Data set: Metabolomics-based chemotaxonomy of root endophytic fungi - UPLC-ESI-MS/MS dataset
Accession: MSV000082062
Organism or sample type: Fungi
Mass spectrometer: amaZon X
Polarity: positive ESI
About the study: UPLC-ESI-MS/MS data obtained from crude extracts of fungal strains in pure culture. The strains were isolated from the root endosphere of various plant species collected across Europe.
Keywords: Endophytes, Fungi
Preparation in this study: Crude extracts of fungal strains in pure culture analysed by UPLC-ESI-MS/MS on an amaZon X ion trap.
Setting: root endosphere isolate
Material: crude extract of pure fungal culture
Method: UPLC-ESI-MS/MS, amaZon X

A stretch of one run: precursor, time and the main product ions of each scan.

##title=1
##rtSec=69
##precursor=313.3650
mass/charge  intensity
137.0202  33
227.1020  53
257.2276  46
266.1286  45
267.0229  44
267.2372  47
279.1642  36
281.7735  55
294.9760  64
296.2527  100
END

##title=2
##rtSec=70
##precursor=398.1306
mass/charge  intensity
253.1487  70
271.1898  36
310.0324  100
311.0879  28
337.2807  34
363.1992  31
378.2831  62
379.3952  38
379.8659  24
380.4534  62
END

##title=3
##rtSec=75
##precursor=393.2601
mass/charge  intensity
225.1871  18
251.0374  16
267.1197  38
268.1276  100
269.1708  33
332.9971  28
335.1207  34
374.1107  22
375.2038  22
376.2852  30
END

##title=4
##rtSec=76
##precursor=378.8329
mass/charge  intensity
157.0795  71
171.0897  57
187.1138  39
227.2012  36
251.0968  53
252.1791  39
253.1881  100
295.1748  54
334.1140  72
337.1535  36
END

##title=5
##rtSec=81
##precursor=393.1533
mass/charge  intensity
149.0221  35
167.0748  19
251.1245  28
267.1155  36
268.1354  100
269.1650  29
335.1808  16
375.2399  38
376.0841  29
376.3209  18
END

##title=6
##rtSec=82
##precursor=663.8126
mass/charge  intensity
334.0344  16
495.2030  33
496.2870  13
551.2603  88
552.2548  41
607.3314  100
607.5265  11
608.3463  22
641.3911  10
644.0117  9
END

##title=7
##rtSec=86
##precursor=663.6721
mass/charge  intensity
335.1758  10
495.2122  29
496.2271  12
549.2531  8
551.2745  89
552.4048  20
553.2518  13
607.2883  100
608.2867  37
610.9059  8
END

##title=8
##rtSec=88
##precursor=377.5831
mass/charge  intensity
157.0375  18
159.0871  23
171.0970  30
195.0503  16
196.9650  14
249.1554  15
251.1377  100
253.1340  42
332.0632  16
335.1622  16
END

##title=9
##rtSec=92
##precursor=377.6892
mass/charge  intensity
155.0406  29
159.1504  22
197.1417  34
251.1140  100
253.1136  31
253.3024  17
306.2664  20
317.0067  17
360.2052  21
360.9383  19
END

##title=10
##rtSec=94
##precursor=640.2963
mass/charge  intensity
196.0466  100
214.0455  53
436.8343  65
575.9775  43
580.0795  57
612.2153  54
616.4180  74
620.5698  49
623.4158  53
623.8146  42
END

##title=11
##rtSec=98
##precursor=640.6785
mass/charge  intensity
196.1417  85
214.1254  77
270.0036  60
310.1589  85
424.9525  83
585.0530  55
594.2983  61
622.0643  68
623.0156  71
624.2073  100
END

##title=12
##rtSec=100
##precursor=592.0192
mass/charge  intensity
327.1307  23
334.0910  100
335.1339  47
336.1800  28
517.9281  24
533.2821  40
546.9088  23
564.1143  23
572.9514  37
582.8374  30
END

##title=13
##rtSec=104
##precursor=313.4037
mass/charge  intensity
109.0686  46
111.0853  65
140.1692  53
187.1783  50
199.0840  40
239.2409  37
257.2498  89
289.2719  36
295.0991  100
297.1220  39
END

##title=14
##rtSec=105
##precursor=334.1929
mass/charge  intensity
251.9307  21
278.0105  26
290.0598  35
299.2404  34
307.8052  24
314.0677  62
314.2321  39
315.1981  100
317.0561  47
321.3344  33
END

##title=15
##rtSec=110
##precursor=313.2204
mass/charge  intensity
103.1090  73
161.0470  90
239.2177  91
252.1349  98
257.3051  95
266.9305  65
267.1795  78
281.1468  72
285.0432  76
296.0409  100
END

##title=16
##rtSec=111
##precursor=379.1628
mass/charge  intensity
157.1248  53
159.0947  45
171.1296  64
199.0602  48
239.1209  43
251.1410  44
253.1122  72
293.1324  47
334.0911  100
362.1326  46
END

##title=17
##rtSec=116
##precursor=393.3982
mass/charge  intensity
265.2167  13
267.0753  20
268.1221  100
269.1038  54
333.0826  14
335.1541  17
336.0815  15
375.1560  13
376.3042  52
377.3514  13
END

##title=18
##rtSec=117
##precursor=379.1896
mass/charge  intensity
159.0735  80
185.0853  46
197.0712  45
252.0531  36
253.0774  86
270.0998  42
293.0915  64
295.1193  39
330.1458  37
334.0474  100
END

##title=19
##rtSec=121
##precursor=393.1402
mass/charge  intensity
149.0228  39
199.1327  30
251.1295  38
267.1245  41
268.1145  100
269.1462  41
373.1398  37
375.2378  52
376.2444  91
377.2079  38
END

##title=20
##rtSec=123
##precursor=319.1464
mass/charge  intensity
211.0122  24
241.0698  9
265.0576  14
280.1163  7
283.0890  19
299.0779  10
300.0361  6
301.0726  100
302.0039  11
302.2559  6
END

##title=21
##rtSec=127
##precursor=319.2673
mass/charge  intensity
211.0408  69
217.9909  16
247.7718  16
283.0152  61
288.1016  21
299.3332  23
299.9934  48
301.0006  100
301.1909  26
302.0642  26
END

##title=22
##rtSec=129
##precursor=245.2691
mass/charge  intensity
120.1340  53
125.0531  22
145.1759  21
173.0533  35
186.2402  22
187.1781  26
199.0361  45
201.0716  34
216.8502  30
227.0724  100
END

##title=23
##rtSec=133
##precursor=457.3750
mass/charge  intensity
281.1525  8
338.1575  10
350.9348  6
412.2092  8
413.1876  10
425.1389  100
426.2138  13
429.3796  11
437.9466  17
439.0679  12
END

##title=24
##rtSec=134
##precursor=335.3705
mass/charge  intensity
173.9283  41
224.9433  37
225.9789  51
247.0656  38
250.1406  37
265.8771  60
292.0295  53
316.0618  100
317.0351  52
331.0471  57
END

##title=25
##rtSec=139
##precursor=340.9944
mass/charge  intensity
175.8969  42
189.1155  48
255.9754  39
265.2561  100
285.3182  51
294.8563  47
321.1571  44
322.0482  95
322.2889  60
322.9374  43
END

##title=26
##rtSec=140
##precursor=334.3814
mass/charge  intensity
209.9414  64
235.9913  72
236.9594  63
253.0532  73
272.0285  69
277.9832  67
311.2105  67
315.2782  100
315.9938  74
318.0222  68
END

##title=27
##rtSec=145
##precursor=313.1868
mass/charge  intensity
108.9858  42
121.0889  44
253.0586  100
267.0811  41
275.1369  39
293.1451  51
294.1235  40
295.0856  98
295.2735  41
296.2109  54
END

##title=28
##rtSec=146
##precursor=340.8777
mass/charge  intensity
168.0843  43
269.8922  33
279.1462  50
282.8621  32
283.9280  40
285.3030  40
319.1501  35
321.1709  93
322.0671  54
323.0247  100
END

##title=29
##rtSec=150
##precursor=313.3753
mass/charge  intensity
123.1246  50
175.0992  38
228.1467  39
231.0824  48
256.7718  31
257.2466  74
269.8033  31
271.1780  32
293.9419  34
295.1688  100
END

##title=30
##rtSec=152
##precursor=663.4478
mass/charge  intensity
495.1540  31
495.3300  19
495.9968  13
496.2967  22
551.2278  100
552.3654  41
607.2565  83
608.2609  30
641.2208  13
645.9000  14
END

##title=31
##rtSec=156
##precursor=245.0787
mass/charge  intensity
118.9905  39
133.1777  31
145.0847  43
183.0217  55
198.9630  33
199.1713  70
201.0100  38
215.0040  37
217.0542  43
227.0186  100
END

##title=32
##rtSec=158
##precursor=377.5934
mass/charge  intensity
142.0487  22
159.1259  32
169.0141  17
171.1645  36
197.0300  23
251.1613  100
252.3138  16
253.1389  26
360.1292  14
361.1459  14
END

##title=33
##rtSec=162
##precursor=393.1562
mass/charge  intensity
149.0831  37
199.0222  32
251.1673  57
267.1393  32
268.1231  100
269.1147  38
278.9279  25
335.0210  24
375.1520  36
376.3220  39
END

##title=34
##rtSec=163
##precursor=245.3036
mass/charge  intensity
120.0966  70
159.1522  86
161.1174  32
191.0529  32
200.2403  78
203.1208  54
209.0198  34
215.1063  100
216.9636  47
227.1082  27
END

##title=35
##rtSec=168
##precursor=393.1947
mass/charge  intensity
148.9428  26
251.1191  32
267.1138  30
268.1279  100
269.1487  42
279.0905  16
309.1088  18
335.1709  29
375.0153  19
376.2900  67
END

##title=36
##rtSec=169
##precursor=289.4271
mass/charge  intensity
153.0047  9
184.9281  11
211.0056  60
254.0376  7
258.7718  7
264.9916  8
269.3344  7
269.9994  14
271.0436  100
272.2115  14
END

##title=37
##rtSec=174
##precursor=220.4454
mass/charge  intensity
100.0662  4
108.9906  17
159.1156  21
161.1617  50
201.1589  50
202.0780  100
END

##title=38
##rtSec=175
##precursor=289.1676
mass/charge  intensity
131.9903  25
133.1069  32
187.0788  28
210.9844  100
225.0689  28
241.0282  60
269.9732  68
271.1411  93
273.7410  31
275.0221  35
END

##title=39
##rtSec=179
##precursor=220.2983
mass/charge  intensity
109.0502  100
121.0533  48
144.0530  46
147.1098  79
189.9904  35
191.0652  45
195.1904  100
201.9953  66
202.2161  89
206.0843  43
END

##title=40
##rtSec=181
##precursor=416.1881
mass/charge  intensity
227.9871  16
245.0759  100
296.2230  11
310.1254  15
335.9885  13
381.0427  10
397.1454  32
398.1110  22
399.2298  13
400.9906  10
END

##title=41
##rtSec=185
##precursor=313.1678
mass/charge  intensity
211.2055  37
233.1575  38
237.1096  51
239.1114  30
257.2061  28
294.1395  29
295.1220  93
295.2701  39
295.9357  31
296.2654  100
END

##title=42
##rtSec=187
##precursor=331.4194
mass/charge  intensity
169.0516  10
216.0217  5
266.7416  7
282.9907  6
283.8662  6
297.0331  6
313.1192  100
313.3352  42
314.1033  38
320.7000  5
END

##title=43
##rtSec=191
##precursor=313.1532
mass/charge  intensity
214.2407  25
237.0526  53
251.0486  25
253.9958  31
268.2588  42
277.1155  25
293.1082  100
293.9513  35
296.2401  62
297.7102  46
END

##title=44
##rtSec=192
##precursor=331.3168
mass/charge  intensity
113.8967  4
169.0235  10
212.0992  5
271.9563  4
312.0255  8
312.3354  7
313.1367  100
313.3551  23
313.8707  12
314.1529  21
END

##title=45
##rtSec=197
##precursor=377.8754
mass/charge  intensity
159.0788  33
161.0734  18
197.1604  20
251.1113  100
253.0434  24
281.0431  22
293.2922  23
295.1514  17
347.7952  27
358.0150  24
END

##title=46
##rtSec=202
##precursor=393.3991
mass/charge  intensity
149.0309  15
251.1190  27
268.1447  100
334.9831  38
365.0941  25
374.0798  16
375.1174  33
375.3391  17
376.2677  51
377.1464  34
END

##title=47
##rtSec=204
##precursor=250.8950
mass/charge  intensity
175.0738  13
186.9722  14
189.0731  25
203.0530  16
214.9587  30
221.1247  21
231.1102  35
231.9508  58
233.0591  100
234.8776  21
END

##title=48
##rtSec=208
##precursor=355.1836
mass/charge  intensity
201.0252  16
205.0488  22
217.0201  20
229.0325  43
247.0695  55
259.0154  65
277.0506  41
295.0349  39
337.0429  100
338.1310  19
END

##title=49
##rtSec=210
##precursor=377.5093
mass/charge  intensity
157.0920  26
171.1137  30
195.1021  39
210.2602  26
251.1737  100
252.1084  24
342.0850  25
358.0016  26
358.9426  28
359.1133  22
END

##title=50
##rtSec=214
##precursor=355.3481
mass/charge  intensity
229.0758  39
231.0843  28
246.9673  49
259.0369  53
277.0748  52
295.0327  33
304.0205  69
318.0380  27
336.0792  59
337.0453  100
END

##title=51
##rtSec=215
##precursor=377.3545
mass/charge  intensity
157.0767  26
197.0749  37
250.0466  36
251.0997  100
251.9101  30
253.2038  21
336.0372  21
347.3830  27
359.1491  24
360.0123  27
END

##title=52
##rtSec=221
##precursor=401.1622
mass/charge  intensity
133.1017  77
145.0698  58
176.9064  50
188.9773  57
295.1024  90
357.1503  36
382.1203  79
383.1492  100
383.9775  33
385.0745  51
END

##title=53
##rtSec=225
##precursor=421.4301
mass/charge  intensity
301.0687  6
321.9920  2
331.1020  2
361.0419  100
362.1081  13
402.1732  15
403.0761  17
404.0625  4
404.4410  4
405.0840  5
END

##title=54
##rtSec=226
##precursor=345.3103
mass/charge  intensity
169.0727  14
285.1896  2
313.0621  100
314.0714  24
326.0566  2
327.0721  7
327.2263  2
328.1104  4
END

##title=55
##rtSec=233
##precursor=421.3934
mass/charge  intensity
211.2054  5
262.9908  6
301.0480  7
331.0341  7
361.0892  100
362.0605  18
376.0141  4
403.0123  13
404.1010  12
405.1351  8
END

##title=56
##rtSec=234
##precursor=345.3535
mass/charge  intensity
211.0252  10
313.0696  100
314.0466  10
320.9606  15
326.0641  18
327.0536  55
327.2589  13
327.9894  100
328.1387  10
329.0484  31
END

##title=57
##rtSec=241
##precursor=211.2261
mass/charge  intensity
132.9594  29
138.0285  34
150.0645  26
154.8340  24
162.1153  39
163.1284  41
166.0246  25
166.9988  36
183.2109  26
191.0477  100
END

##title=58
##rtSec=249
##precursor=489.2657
mass/charge  intensity
177.0632  50
188.9830  53
215.0729  42
239.0627  51
259.0912  45
295.1116  51
383.1831  40
401.1508  67
445.1765  100
472.0260  34
END

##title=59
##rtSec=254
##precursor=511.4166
mass/charge  intensity
365.1318  27
440.8344  25
452.9363  24
463.9763  27
492.1684  100
493.1345  62
493.9644  40
494.2019  37
494.9742  27
495.1654  23
END

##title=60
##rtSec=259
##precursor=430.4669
mass/charge  intensity
193.0957  33
206.1483  31
207.0302  31
234.1021  83
267.1288  100
394.2492  27
398.2418  73
399.2438  25
412.2890  59
413.2959  27
END

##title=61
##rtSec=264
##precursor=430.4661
mass/charge  intensity
252.0636  6
267.0878  14
310.0752  7
394.2358  7
398.2703  14
407.4908  6
411.0742  12
412.2594  100
413.2598  31
414.0901  7
END

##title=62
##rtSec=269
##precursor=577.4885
mass/charge  intensity
177.1355  66
239.0793  63
283.1259  97
295.0449  68
339.1357  50
383.0745  47
515.2007  58
533.2505  100
558.0201  85
559.1607  72
END

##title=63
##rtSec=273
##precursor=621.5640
mass/charge  intensity
177.0247  28
232.8714  25
283.1631  39
309.1646  22
371.1992  34
383.1444  29
401.1981  21
533.1700  66
577.2301  100
603.0664  31
END

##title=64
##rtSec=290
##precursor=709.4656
mass/charge  intensity
221.0510  46
401.1281  41
582.0374  38
649.0731  33
661.8209  38
679.9450  41
690.0934  100
690.2991  44
690.9861  75
691.1700  75
END

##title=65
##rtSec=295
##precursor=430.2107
mass/charge  intensity
382.2195  15
392.2550  19
398.1443  34
399.1629  18
410.1299  41
411.1336  51
412.2330  63
413.0275  42
413.2152  17
428.2981  100
END

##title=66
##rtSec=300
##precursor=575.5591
mass/charge  intensity
332.9262  90
334.9161  90
335.1764  100
384.1243  99
386.4485  91
414.3372  84
547.0860  65
556.2646  49
558.2350  66
559.2906  93
END

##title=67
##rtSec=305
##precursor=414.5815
mass/charge  intensity
171.0792  10
195.0717  10
211.0535  10
337.0673  20
338.0430  18
379.0313  100
380.1163  15
396.2370  28
397.0883  8
398.2280  12
END

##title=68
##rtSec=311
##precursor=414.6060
mass/charge  intensity
159.0634  4
318.9917  4
337.0442  21
338.0561  4
379.0512  100
380.0752  14
395.0836  4
396.1864  12
397.2207  8
398.2279  6
END

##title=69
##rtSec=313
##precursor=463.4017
mass/charge  intensity
403.0749  100
404.0523  19
405.0336  8
426.0692  11
427.2095  9
444.2094  58
445.1783  40
446.2422  33
447.1162  16
454.1568  9
END

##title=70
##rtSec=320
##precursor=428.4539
mass/charge  intensity
369.0110  3
382.3351  6
383.1487  3
397.1585  3
400.3179  8
401.3844  4
409.2148  11
410.2531  100
411.2653  35
412.3079  42
END

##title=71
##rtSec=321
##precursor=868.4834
mass/charge  intensity
412.3254  14
414.3435  34
720.4036  24
721.3322  10
722.3745  100
723.3997  34
849.2255  8
850.0380  11
850.4246  27
866.4183  81
END

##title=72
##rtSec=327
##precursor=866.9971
mass/charge  intensity
380.3013  3
394.2610  4
412.2890  37
413.2555  11
414.3063  4
574.2589  4
720.3796  100
721.3432  46
722.3767  27
864.4525  2
END

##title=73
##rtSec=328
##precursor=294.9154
mass/charge  intensity
231.0948  16
234.9691  13
236.9963  17
240.1156  14
257.0056  18
258.1693  13
265.0650  23
275.0803  60
276.0854  22
277.1183  100
END

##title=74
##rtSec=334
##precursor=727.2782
mass/charge  intensity
373.0390  26
390.0779  60
390.9914  61
392.0880  33
393.0564  34
609.0303  39
682.0788  24
690.1346  40
708.1609  100
709.1464  64
END

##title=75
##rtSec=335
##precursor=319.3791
mass/charge  intensity
217.0629  9
230.9930  12
255.0733  6
257.0594  7
265.1579  9
267.0280  10
283.0953  79
284.0432  13
301.0961  100
302.1076  26
END

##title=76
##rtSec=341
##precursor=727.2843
mass/charge  intensity
390.0218  32
391.0628  24
690.0934  36
691.1213  23
707.0786  34
708.1170  84
709.1827  100
709.3442  21
710.2322  42
725.3640  36
END

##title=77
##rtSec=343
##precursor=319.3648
mass/charge  intensity
203.0526  5
231.0107  14
249.0121  5
265.0660  11
266.9625  5
283.0645  44
284.1668  6
300.1366  6
301.0836  100
302.0903  7
END

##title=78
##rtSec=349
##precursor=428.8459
mass/charge  intensity
207.9581  17
225.9915  72
382.1981  100
383.1531  35
392.0141  20
409.0689  18
410.1807  64
410.3752  32
411.2848  24
412.2923  58
END

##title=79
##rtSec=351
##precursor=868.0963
mass/charge  intensity
380.2421  5
398.3546  62
399.3565  14
560.3723  6
706.4350  100
707.4031  47
708.4222  7
722.3995  89
723.3449  39
724.3455  6
END

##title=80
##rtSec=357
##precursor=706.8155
mass/charge  intensity
380.3210  4
381.3265  4
398.3207  72
399.3109  22
560.3446  100
561.3472  47
562.3375  6
END

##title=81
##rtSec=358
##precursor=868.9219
mass/charge  intensity
398.3072  67
399.3399  15
560.3119  9
561.4280  5
706.3718  77
707.4172  47
708.3945  15
722.4028  100
723.3626  34
724.4446  14
END

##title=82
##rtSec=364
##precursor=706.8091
mass/charge  intensity
366.2280  2
380.2801  6
398.3029  48
399.3354  13
560.3248  100
561.3030  31
562.3149  9
704.3644  2
END

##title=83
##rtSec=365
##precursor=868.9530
mass/charge  intensity
380.3633  6
398.3368  34
399.3910  9
560.3602  5
706.3872  85
707.4295  42
708.4188  7
722.4149  100
723.3890  40
724.4156  10
END

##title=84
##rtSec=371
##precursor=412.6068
mass/charge  intensity
169.0897  11
209.1045  19
251.1586  18
256.1935  14
382.2565  55
394.2531  99
395.2933  30
396.3264  100
397.2386  20
410.2579  46
END

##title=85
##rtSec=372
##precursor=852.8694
mass/charge  intensity
398.3441  21
485.2552  100
486.2405  28
706.4351  96
707.3934  47
814.2207  12
816.2113  12
832.2896  11
833.2617  14
834.2547  15
END

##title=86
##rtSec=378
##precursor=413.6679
mass/charge  intensity
173.0449  16
267.1375  44
368.1887  7
394.2943  18
395.2598  8
396.2820  58
397.2675  100
398.2162  21
410.2781  40
411.2418  10
END

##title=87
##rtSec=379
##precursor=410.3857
mass/charge  intensity
126.1135  14
150.0973  13
173.0267  13
206.1452  18
209.1291  12
267.1312  39
394.2529  23
395.2638  38
396.2913  37
397.2263  100
END

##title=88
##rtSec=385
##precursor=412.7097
mass/charge  intensity
173.0670  22
175.1359  15
267.0923  44
341.2517  14
393.1234  16
394.1692  33
395.2867  18
396.2552  100
397.2520  74
398.1348  12
END

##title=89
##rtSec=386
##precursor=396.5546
mass/charge  intensity
145.0526  31
150.0310  34
157.0426  44
159.0757  40
162.1040  34
325.1815  79
377.1490  61
378.2430  44
380.2640  100
381.2154  46
END

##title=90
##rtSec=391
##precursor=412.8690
mass/charge  intensity
145.1353  41
169.0536  26
171.1448  25
211.1607  42
269.1206  27
393.2084  26
394.2167  55
396.2639  100
397.3692  31
408.3087  54
END

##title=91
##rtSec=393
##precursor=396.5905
mass/charge  intensity
162.1409  16
325.2054  42
337.2354  18
360.2675  18
363.3220  24
377.1580  100
378.0941  82
379.1211  61
380.2815  65
381.2023  17
END

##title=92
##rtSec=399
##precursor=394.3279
mass/charge  intensity
126.1436  18
131.0541  13
171.0177  13
173.0678  49
207.1006  21
267.0969  42
268.1197  13
378.1271  25
379.2327  51
392.2497  100
END

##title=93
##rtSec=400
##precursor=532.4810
mass/charge  intensity
279.1867  17
378.1929  23
396.2304  35
397.2486  21
415.2627  54
478.2171  32
496.3062  78
497.1626  18
514.2847  100
515.3734  22
END

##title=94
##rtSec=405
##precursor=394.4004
mass/charge  intensity
150.0837  100
162.1247  59
164.1135  99
166.1459  91
173.0795  44
375.1830  54
376.2497  47
378.2310  64
379.2363  73
392.2442  71
END

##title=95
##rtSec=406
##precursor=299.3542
mass/charge  intensity
187.0277  23
215.0540  7
230.9820  42
239.1356  15
241.0238  16
253.0357  8
255.1169  13
257.0854  11
281.0553  100
282.0425  14
END

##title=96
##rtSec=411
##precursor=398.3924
mass/charge  intensity
126.1677  25
147.1027  23
156.1235  22
157.0890  51
225.1980  22
253.1542  32
327.2384  100
382.3142  52
383.2973  21
396.2526  100
END

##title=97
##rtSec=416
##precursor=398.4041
mass/charge  intensity
126.1387  32
131.0738  29
142.0715  33
157.1485  60
159.1280  48
175.0867  31
253.1583  61
327.2686  100
383.3168  33
396.2452  52
END

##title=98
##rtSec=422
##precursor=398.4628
mass/charge  intensity
143.1087  26
157.0848  74
171.1695  22
197.0754  26
253.1260  60
327.2595  100
380.1955  27
382.1363  20
383.2585  29
396.2937  97
END

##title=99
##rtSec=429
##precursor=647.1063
mass/charge  intensity
352.0949  15
395.1227  20
467.2503  19
557.3173  31
585.2606  19
601.3539  17
603.2352  100
604.2672  30
629.2704  60
630.2645  32
END

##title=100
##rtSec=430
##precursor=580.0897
mass/charge  intensity
377.2077  26
413.2289  100
414.1628  34
460.1721  24
524.2181  43
525.3049  32
542.2506  51
560.2594  90
561.1832  30
562.2812  38
END

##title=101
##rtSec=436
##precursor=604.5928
mass/charge  intensity
290.1062  30
444.2616  26
446.2770  21
462.2081  45
490.2950  30
500.3007  21
508.2729  60
526.2656  100
544.2709  88
586.2478  66
END

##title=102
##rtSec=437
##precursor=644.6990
mass/charge  intensity
419.2947  100
420.2893  34
479.2442  42
480.2395  10
496.2863  21
497.3137  11
548.2538  10
566.2881  12
584.2617  97
585.2754  30
END

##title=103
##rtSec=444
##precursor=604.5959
mass/charge  intensity
290.0598  36
322.1133  32
444.2530  34
462.2335  40
490.2732  25
508.2668  44
526.2994  100
544.2620  82
586.2424  67
587.1505  34
END

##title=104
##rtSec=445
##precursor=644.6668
mass/charge  intensity
419.2370  100
420.2362  16
465.2881  21
478.2327  17
479.2508  39
496.2405  22
584.2633  72
585.2920  21
617.2979  22
627.2047  22
END

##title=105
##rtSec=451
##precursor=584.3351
mass/charge  intensity
242.0910  49
361.1966  19
396.2160  36
414.2092  26
442.2664  36
452.2948  27
460.2910  63
478.2690  100
496.2643  62
566.2778  55
END

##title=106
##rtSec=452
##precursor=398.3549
mass/charge  intensity
157.0515  49
166.1035  45
245.1757  29
327.2766  100
378.3236  38
379.2032  68
380.2629  63
381.1153  50
383.3545  48
396.2936  79
END

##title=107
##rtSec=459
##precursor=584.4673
mass/charge  intensity
396.2646  80
414.2738  36
418.2645  45
442.2470  40
460.2674  41
478.2690  86
496.2668  51
565.1456  66
566.2258  100
567.1786  45
END

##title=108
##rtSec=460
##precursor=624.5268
mass/charge  intensity
419.2325  91
507.3266  47
536.2977  100
537.2965  33
565.2504  36
589.2113  27
605.2677  45
606.2279  39
607.1796  45
608.1232  28
END

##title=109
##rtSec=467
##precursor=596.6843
mass/charge  intensity
419.2957  72
420.2806  20
436.2315  15
437.2497  23
479.2547  100
480.2680  21
497.2722  20
518.3613  13
536.2953  41
537.3169  16
END

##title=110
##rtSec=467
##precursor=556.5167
mass/charge  intensity
242.1345  31
379.0845  29
396.2633  40
414.2418  70
432.2616  31
478.2965  100
479.2393  42
496.2558  84
520.2761  37
538.2709  65
END

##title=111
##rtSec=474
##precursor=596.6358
mass/charge  intensity
419.2303  87
420.2406  16
437.2639  29
479.2563  100
480.2639  28
497.2523  24
507.2344  17
536.2802  46
560.2867  15
578.2759  36
END

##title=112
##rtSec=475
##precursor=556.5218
mass/charge  intensity
242.0853  24
396.2902  30
398.2243  27
414.3015  51
478.2821  100
479.2810  32
496.2804  96
512.2340  39
537.1182  34
538.2756  89
END

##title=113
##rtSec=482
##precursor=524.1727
mass/charge  intensity
329.1151  19
347.0834  100
348.0443  19
463.1771  15
465.2310  22
478.1418  32
479.1254  11
505.2261  22
506.1317  69
507.1425  28
END

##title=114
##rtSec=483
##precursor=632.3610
mass/charge  intensity
309.0345  69
311.0517  56
313.0674  84
315.0850  40
526.2802  81
544.2313  41
613.0723  65
613.2704  59
614.2783  100
615.2275  68
END

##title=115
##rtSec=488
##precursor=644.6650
mass/charge  intensity
319.1869  9
419.2516  61
420.2311  16
437.2890  10
479.2566  100
480.2349  25
484.2428  9
584.2673  23
585.3212  10
626.2411  7
END

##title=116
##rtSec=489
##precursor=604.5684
mass/charge  intensity
290.0898  48
444.2382  32
462.2385  44
500.3095  23
508.2897  52
526.2175  76
527.2988  25
544.3070  100
586.2583  71
587.2473  24
END

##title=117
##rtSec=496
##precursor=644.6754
mass/charge  intensity
319.1799  12
419.2619  78
420.2475  25
479.2643  100
480.2433  29
484.2193  15
584.2762  28
585.2417  11
608.2981  17
626.2930  18
END

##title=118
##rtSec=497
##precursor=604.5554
mass/charge  intensity
290.1050  29
444.2050  32
462.2287  33
490.3239  50
508.2802  70
526.2657  100
527.3199  24
544.2683  92
586.2506  100
587.2932  31
END
